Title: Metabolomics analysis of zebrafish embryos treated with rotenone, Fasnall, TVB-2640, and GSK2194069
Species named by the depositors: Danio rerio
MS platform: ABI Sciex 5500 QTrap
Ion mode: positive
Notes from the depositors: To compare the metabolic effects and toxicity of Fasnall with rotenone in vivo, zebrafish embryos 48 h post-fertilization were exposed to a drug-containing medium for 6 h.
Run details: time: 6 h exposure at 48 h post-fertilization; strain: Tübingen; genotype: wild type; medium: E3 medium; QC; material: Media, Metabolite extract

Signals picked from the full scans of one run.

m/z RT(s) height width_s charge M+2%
456.800 251 3.5e3 28 - -
122.027 366 7.6e4 16 - -
60.080 523 4.4e2 26 - -
60.080 541 7.6e2 6 - -
60.080 624 2.3e6 21 - -
60.080 744 5.2e3 6 - -
60.080 768 1.0e4 6 - -
60.080 786 6.1e3 5 - -
